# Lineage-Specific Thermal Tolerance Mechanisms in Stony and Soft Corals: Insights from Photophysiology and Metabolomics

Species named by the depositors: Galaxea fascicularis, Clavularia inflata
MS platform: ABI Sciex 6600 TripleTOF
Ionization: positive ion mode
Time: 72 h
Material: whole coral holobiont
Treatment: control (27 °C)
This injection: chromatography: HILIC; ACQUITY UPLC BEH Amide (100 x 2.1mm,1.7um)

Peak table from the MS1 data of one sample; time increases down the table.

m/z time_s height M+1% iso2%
752.638 160 3.9e6 48 -
464.337 160 3.6e6 36 -
621.452 160 3.2e6 - -
171.117 160 3.1e6 - -
754.654 160 2.7e6 - -
351.253 160 2.5e6 - -
175.148 160 2.4e6 - -
742.563 160 2.3e6 - -
169.101 160 2.1e6 - -
734.555 160 2.0e6 - -
215.179 160 1.9e6 - -
495.294 160 1.8e6 - -
375.176 160 1.8e6 - -
185.132 160 1.7e6 - -
791.621 160 1.5e6 - -
70.719 160 1.4e6 - -
660.460 160 1.3e6 - -
724.608 161 1.3e7 40 -
736.608 161 6.8e6 41 -
706.561 161 6.1e6 48 -
962.583 161 6.1e6 53 -
309.242 161 4.4e6 - -
356.134 161 2.9e6 - -
91.054 161 2.5e6 - -
702.470 161 2.4e6 - -
584.491 161 2.3e6 - -
969.495 161 2.2e6 - -
159.117 161 2.2e6 - -
706.524 161 2.0e6 - -
488.187 161 1.8e6 - -
168.081 161 1.7e6 - -
698.555 161 1.6e6 - -
349.237 161 1.6e6 - -
313.274 161 1.1e7 20 -
718.561 161 8.5e6 47 -
591.441 161 7.9e6 46 -
259.205 161 7.5e6 22 -
337.274 161 7.4e6 24 -
241.195 161 6.5e6 - -
369.129 161 6.5e6 20 -
579.280 161 6.0e6 26 -
539.288 161 5.8e6 - -
964.599 161 5.3e6 68 -
325.139 161 4.5e6 - -
574.326 161 3.9e6 - -
615.498 161 3.6e6 49 -
279.098 161 3.1e6 - -
740.639 161 3.1e6 56 -
589.425 161 2.8e6 - -
161.132 161 2.7e6 - -
716.547 161 2.4e6 - -
297.144 161 2.3e6 - -
991.501 161 2.2e6 - -
595.247 161 2.2e6 - -
105.621 161 2.0e6 - -
307.227 161 2.0e6 - -
323.087 161 2.0e6 - -
961.583 161 1.8e6 - -
80.064 161 1.6e6 - -
118.065 161 1.6e6 - -
652.517 161 1.4e6 - -
201.113 161 1.1e6 - -
613.482 162 9.9e6 46 -
680.546 162 9.2e6 50 -
712.606 162 7.0e6 42 -
726.623 162 6.8e6 47 -
318.300 162 6.5e6 - -
692.546 162 4.6e6 - -
704.546 162 3.3e6 54 -
971.512 162 2.9e6 74 51
684.540 162 2.7e6 - -
593.456 162 2.4e6 - -
245.113 162 2.3e6 - -
423.137 162 2.1e6 - -
790.618 162 2.0e6 - -
114.066 162 1.7e6 - -
714.530 162 1.5e6 - -
213.113 162 1.5e6 - -
261.221 162 1.4e6 - -
344.145 162 1.4e6 - -
666.531 163 1.1e7 41 -
518.421 163 1.0e7 31 -
650.225 163 7.9e6 46 -
311.258 163 4.2e6 - -
549.177 163 4.1e6 54 -
379.209 163 3.9e6 - -
591.187 163 3.5e6 - -
930.614 163 3.5e6 - -
926.582 163 3.5e6 40 -
589.483 163 3.4e6 - -
585.451 163 3.2e6 50 -
608.190 163 3.1e6 - -
928.597 163 3.0e6 - -
631.180 163 2.8e6 - -
935.569 163 2.3e6 - -
409.219 163 2.2e6 - -
931.538 163 2.1e6 - -
178.109 163 1.3e6 - -
225.112 163 1.3e6 - -
118.086 163 1.2e6 - -
77.398 163 1.2e6 - -
698.591 163 1.2e7 44 -
670.525 163 4.7e6 39 -
587.467 163 3.7e6 - -
690.532 163 3.0e6 - -
378.321 163 2.1e6 - -
512.467 163 2.0e6 - -
933.554 163 1.8e6 - -
678.531 163 1.7e6 - -
932.629 163 1.6e6 - -
695.324 163 1.5e6 - -
159.017 163 1.5e6 - -
499.340 163 1.4e6 - -
735.559 163 1.1e6 - -
640.515 164 2.5e6 43 -
305.134 164 2.5e6 - -
117.955 164 2.0e6 - -
175.050 164 1.9e6 - -
174.995 164 1.4e6 - -
100.076 165 1.0e7 - -
156.984 165 9.7e6 - -
283.213 165 6.4e6 - -
295.238 165 5.3e6 - -
82.065 165 3.6e6 - -
158.981 165 3.2e6 - -
502.390 165 3.0e6 - -
361.161 165 1.9e6 - -
198.010 165 1.6e6 - -
638.500 165 1.6e6 - -
126.066 165 1.4e6 - -
139.098 165 1.3e6 - -
230.140 165 1.3e6 - -
285.242 165 1.2e6 - -
133.076 165 1.1e6 - -
409.292 165 1.2e7 - -
504.405 165 1.1e7 35 -
234.041 165 8.9e6 - -
115.958 165 6.2e6 - -
484.436 165 1.8e6 - -
832.593 165 1.7e6 - -
250.015 165 1.5e6 - -
189.113 165 1.4e6 - -
356.144 165 1.3e6 - -
108.081 165 1.1e6 - -
670.561 166 8.9e6 43 -
275.055 166 2.5e6 - -
371.145 166 2.5e6 - -
454.389 166 1.9e6 - -
418.182 166 1.8e6 - -
361.246 166 1.2e6 - -
80.948 166 1.2e6 - -
700.600 166 1.2e6 - -
98.060 166 1.1e6 - -
521.330 167 7.2e6 32 -
470.420 167 2.2e6 - -
342.129 167 1.6e6 - -
290.123 167 1.4e6 - -
476.374 167 4.4e6 37 -
676.490 167 4.1e6 42 -
472.342 168 5.4e6 31 -
442.389 168 9.2e6 33 -
113.035 168 3.1e6 - -
519.314 168 1.5e6 - -
672.568 168 1.3e6 - -
355.114 168 1.1e6 - -
387.140 169 1.0e7 17 -
448.342 169 8.7e6 30 -
313.274 169 3.9e6 - -
579.282 169 3.0e6 - -
820.666 169 2.4e6 53 -
574.326 169 2.2e6 - -
608.429 169 1.2e6 - -
452.374 169 1.1e6 - -
226.134 170 3.5e6 - -
806.651 170 3.0e6 48 -
152.983 170 1.3e6 - -
792.635 170 1.1e7 54 21
426.358 170 3.6e6 - -
446.327 170 2.9e6 26 -
311.124 170 1.7e6 - -
818.650 170 1.7e6 68 -
480.332 170 1.4e6 - -
464.214 171 3.2e6 - -
395.276 171 2.8e6 - -
684.576 172 9.0e6 47 12
654.531 172 8.8e6 - -
778.619 172 4.8e6 46 25
433.182 172 4.2e6 - -
447.197 172 3.1e6 - -
351.119 172 2.5e6 - -
636.460 172 2.3e6 37 -
412.342 172 2.3e6 - -
168.066 172 1.9e6 - -
525.220 172 1.7e6 - -
116.071 172 1.5e6 - -
654.251 172 1.4e6 - -
558.229 172 1.3e6 - -
240.087 172 1.1e6 - -
687.248 172 1.1e6 - -
188.139 172 1.4e7 - -
